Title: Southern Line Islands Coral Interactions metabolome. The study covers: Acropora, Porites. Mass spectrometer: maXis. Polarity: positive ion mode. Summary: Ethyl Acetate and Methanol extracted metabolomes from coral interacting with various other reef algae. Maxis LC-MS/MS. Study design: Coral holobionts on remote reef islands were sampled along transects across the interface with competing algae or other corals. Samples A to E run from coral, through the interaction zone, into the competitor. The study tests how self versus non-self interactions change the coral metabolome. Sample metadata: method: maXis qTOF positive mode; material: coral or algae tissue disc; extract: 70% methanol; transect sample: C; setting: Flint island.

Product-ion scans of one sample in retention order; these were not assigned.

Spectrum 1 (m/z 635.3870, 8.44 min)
107.0881 <52.33>
126.1002 <37.37>
168.0695 <42.99>
169.0540 <36.45>
191.1448 <63.58>
193.0079 <41.13>
195.0981 <40.18>
250.1088 <38.33>
250.1784 <37.37>
255.2629 <48.60>
278.2229 <55.16>
279.1599 <35.52>
281.1320 <38.33>
301.1345 <37.37>
301.2070 <37.37>
312.1579 <43.94>
322.1387 <40.18>
362.3128 <37.37>
386.2794 <41.13>
463.2221 <100.00>
479.3016 <39.25>
501.1664 <36.45>
506.3348 <42.06>
521.2990 <38.33>
571.0795 <38.33>
572.4216 <38.33>
573.3828 <42.06>
575.3530 <49.52>
575.4589 <36.45>
576.3812 <47.67>
577.3607 <37.37>
632.3099 <39.25>
632.3986 <70.09>
632.4450 <98.15>
633.3806 <59.82>
633.4122 <72.90>

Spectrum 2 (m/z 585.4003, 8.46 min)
131.0923 <28.73>
137.1377 <27.07>
155.1033 <23.20>
163.1151 <23.75>
167.1289 <22.10>
182.0791 <22.64>
185.1346 <30.37>
191.1018 <29.83>
205.1546 <28.73>
232.1406 <26.53>
244.1612 <25.96>
251.1257 <25.96>
264.1339 <25.41>
266.1724 <22.64>
271.1881 <23.20>
281.1551 <23.75>
282.1404 <32.58>
288.2036 <23.20>
290.2107 <22.64>
293.1832 <22.64>
301.1385 <45.29>
308.1478 <25.41>
317.1845 <22.10>
335.1952 <30.37>
335.2360 <24.31>
336.2035 <25.96>
346.9095 <29.83>
362.2330 <24.85>
377.2611 <25.96>
421.2526 <100.00>
422.2587 <35.91>
448.9689 <24.85>
516.3384 <30.94>
519.3192 <22.10>
582.4357 <28.73>
583.4021 <24.85>

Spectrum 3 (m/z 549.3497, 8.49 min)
117.0755 <6.67>
121.1016 <6.97>
129.0520 <6.67>
145.0739 <8.18>
189.1374 <9.24>
225.0789 <23.33>
225.1741 <8.64>
235.1387 <7.88>
249.0845 <6.97>
265.0661 <10.61>
276.1574 <13.33>
289.2188 <7.28>
290.1911 <6.97>
291.1884 <7.42>
304.1492 <7.42>
322.1687 <7.73>
323.1724 <8.94>
377.1958 <34.08>
378.2295 <9.09>
379.2460 <8.94>
392.2448 <6.97>
393.2466 <10.00>
406.8365 <7.73>
419.2032 <10.76>
437.2145 <17.13>
438.2180 <8.33>
439.2211 <11.21>
459.3446 <6.97>
485.2853 <7.42>
487.3051 <7.28>
489.3209 <47.27>
489.8038 <9.70>
490.3159 <12.57>
547.3749 <23.33>
547.4197 <7.57>
549.3427 <100.00>

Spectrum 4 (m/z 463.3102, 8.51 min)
105.0813 <41.96>
111.0770 <28.68>
121.1020 <40.57>
122.0391 <29.38>
127.1193 <29.38>
131.0925 <41.96>
149.1013 <32.17>
151.0994 <33.57>
153.0950 <37.77>
169.0283 <28.68>
182.0526 <28.68>
183.0422 <30.08>
190.1184 <41.96>
208.0673 <36.38>
233.1488 <27.98>
235.1833 <30.08>
236.1152 <27.98>
239.0510 <29.38>
250.1438 <100.00>
251.1429 <30.77>
251.8310 <30.77>
253.1371 <33.57>
289.1645 <28.68>
296.1561 <31.47>
303.2359 <30.08>
306.2031 <34.26>
331.2102 <27.98>
333.2753 <30.77>
351.1810 <67.85>
352.2132 <53.17>
353.1584 <27.98>
355.1997 <36.38>
365.1639 <31.47>
443.3491 <28.68>
460.3600 <32.87>
461.3114 <48.26>

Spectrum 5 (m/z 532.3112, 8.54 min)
109.0640 <62.70>
115.0747 <67.19>
124.0857 <58.20>
137.0958 <62.70>
141.0506 <61.18>
165.0463 <76.12>
167.0750 <67.19>
203.1443 <65.67>
210.0931 <71.63>
247.1029 <61.18>
253.9640 <67.19>
261.1860 <77.59>
263.1277 <83.59>
266.1402 <91.06>
275.1210 <59.72>
280.1684 <70.17>
301.2140 <58.20>
313.1257 <62.70>
363.1620 <59.72>
375.3264 <61.18>
415.2733 <70.17>
417.3676 <65.67>
419.2779 <59.72>
420.3300 <71.63>
431.2872 <67.19>
435.2560 <59.72>
469.2848 <58.20>
473.4070 <79.10>
483.3363 <61.18>
486.4304 <58.20>
488.3989 <59.72>
505.1801 <79.10>
529.2748 <91.06>
529.3181 <61.18>
529.3911 <89.55>
530.3971 <100.00>

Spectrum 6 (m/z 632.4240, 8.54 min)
139.0228 <29.71>
164.0710 <18.87>
180.0520 <19.34>
206.0537 <19.34>
209.0932 <19.34>
222.0903 <19.81>
226.1245 <19.34>
237.1774 <21.70>
249.1344 <22.17>
251.0926 <80.18>
262.1518 <21.23>
266.1434 <20.29>
292.2455 <27.37>
295.1994 <23.58>
330.1612 <19.34>
337.0827 <19.34>
341.2245 <26.88>
374.1559 <22.64>
379.2588 <19.34>
397.7265 <30.66>
418.2597 <19.34>
461.2597 <22.64>
463.2285 <28.78>
463.2809 <24.52>
485.2878 <20.75>
490.3234 <23.11>
491.2665 <19.34>
526.8714 <25.00>
550.3345 <24.06>
575.3733 <29.71>
576.3707 <43.87>
596.2255 <28.30>
612.0162 <20.75>
629.4097 <40.58>
630.4022 <34.91>
632.4167 <100.00>

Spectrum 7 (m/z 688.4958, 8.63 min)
102.0653 <54.98>
115.0789 <53.76>
148.0881 <52.49>
157.1039 <60.01>
168.0720 <50.00>
175.1322 <54.98>
179.1184 <54.98>
186.1258 <100.00>
187.1278 <56.25>
206.1351 <60.01>
215.1460 <66.26>
215.7824 <81.25>
216.1501 <71.24>
233.1657 <66.26>
284.9054 <53.76>
302.1507 <51.27>
302.7080 <54.98>
306.2747 <50.00>
311.2126 <53.76>
331.7361 <63.77>
373.9211 <68.75>
376.3226 <71.24>
382.1596 <52.49>
389.3129 <51.27>
424.3342 <58.74>
427.3611 <53.76>
433.3728 <52.49>
447.2897 <85.01>
461.3893 <61.23>
548.8787 <61.23>
555.3370 <50.00>
574.3755 <50.00>
641.3857 <50.00>
646.0516 <64.99>
686.3824 <56.25>
686.4506 <79.98>

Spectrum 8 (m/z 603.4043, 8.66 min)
121.0647 <22.56>
135.0112 <26.15>
159.1123 <23.07>
160.9654 <24.10>
163.0681 <22.56>
163.1113 <20.51>
165.0923 <20.51>
196.0726 <22.05>
203.1471 <25.12>
206.1195 <25.63>
221.1097 <19.48>
223.1505 <19.48>
246.1153 <22.56>
261.9714 <23.07>
269.1554 <19.48>
279.1599 <21.02>
283.2015 <23.07>
292.1945 <22.56>
313.1081 <20.00>
313.1856 <24.61>
316.1902 <23.07>
323.1628 <20.51>
360.1265 <24.61>
373.1865 <21.53>
374.2984 <20.00>
409.2696 <23.58>
418.2964 <22.56>
461.3253 <20.00>
491.3901 <20.51>
521.3936 <21.02>
543.3782 <54.35>
564.3411 <23.58>
571.4650 <20.51>
601.2808 <20.00>
601.3516 <22.56>
603.3995 <100.00>

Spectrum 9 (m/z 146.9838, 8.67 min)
103.9586 <27.20>
104.0068 <7.35>
105.9610 <25.73>
119.0607 <63.96>
121.9684 <19.12>
123.9594 <29.42>
131.0583 <27.20>
131.9676 <21.33>
132.0742 <41.19>
133.0765 <100.00>
133.9702 <40.43>
135.0528 <12.50>
135.1060 <32.35>

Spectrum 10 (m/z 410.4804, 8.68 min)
108.0873 <69.08>
109.0973 <59.97>
126.9420 <74.53>
127.0227 <61.80>
133.1124 <89.10>
135.1153 <72.70>
140.1421 <63.63>
151.1116 <58.18>
159.0019 <72.70>
159.1224 <65.42>
163.1546 <65.42>
165.1205 <72.70>
167.1060 <89.10>
171.0890 <54.52>
180.0948 <72.70>
181.0281 <76.32>
185.1132 <78.15>
187.2287 <90.89>
189.0879 <67.25>
193.1628 <65.42>
203.0819 <100.00>
213.9359 <63.63>
242.2898 <87.23>
247.1937 <79.98>
248.1114 <70.87>
255.0341 <59.97>
270.3126 <67.25>
282.0405 <59.97>
309.1727 <58.18>
316.2256 <72.70>
346.1949 <67.25>
351.0817 <81.78>
371.1584 <54.52>
393.2619 <56.35>
405.9613 <81.78>
407.2134 <58.18>

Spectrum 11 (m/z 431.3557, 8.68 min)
134.1131 <32.61>
137.0936 <57.61>
158.0922 <100.00>
158.9618 <41.30>
169.0527 <50.00>
171.0291 <42.39>
172.0718 <33.69>
189.1618 <41.30>
191.1075 <32.61>
197.0772 <43.48>
203.0649 <32.61>
207.1123 <64.13>
215.0143 <33.69>
220.1283 <33.69>
226.9454 <32.61>
235.0977 <58.70>
267.1413 <36.96>
275.1310 <52.18>
279.1567 <34.78>
308.1098 <35.87>
310.0482 <34.78>
311.2988 <41.30>
312.2987 <39.15>
331.2254 <57.61>
349.2233 <47.82>
367.2242 <45.66>
371.3165 <43.48>
373.1981 <40.21>
373.3134 <38.05>
376.2919 <36.96>
387.1876 <39.15>
413.3807 <36.96>
415.2897 <40.21>
428.4195 <46.76>
429.2438 <63.04>
429.3242 <71.74>

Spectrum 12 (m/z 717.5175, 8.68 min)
170.1453 <41.11>
176.1397 <42.05>
181.0871 <37.38>
197.1163 <39.24>
216.9243 <37.38>
235.7849 <46.73>
236.1732 <37.38>
242.9284 <43.92>
248.1679 <44.84>
260.9449 <42.05>
295.1140 <100.00>
301.1830 <37.38>
308.1517 <40.19>
319.2163 <37.38>
329.2181 <40.19>
329.6660 <42.05>
331.9684 <38.30>
332.2223 <38.30>
333.2133 <49.51>
343.1649 <41.11>
363.2841 <38.30>
389.2716 <44.84>
398.8149 <37.38>
407.2094 <53.24>
407.2636 <49.51>
418.1907 <38.30>
419.2903 <40.19>
423.3388 <38.30>
433.1701 <37.38>
462.3648 <40.19>
510.7875 <41.11>
574.5095 <42.97>
597.4219 <38.30>
714.9156 <47.65>
715.4473 <66.33>
715.5006 <39.24>
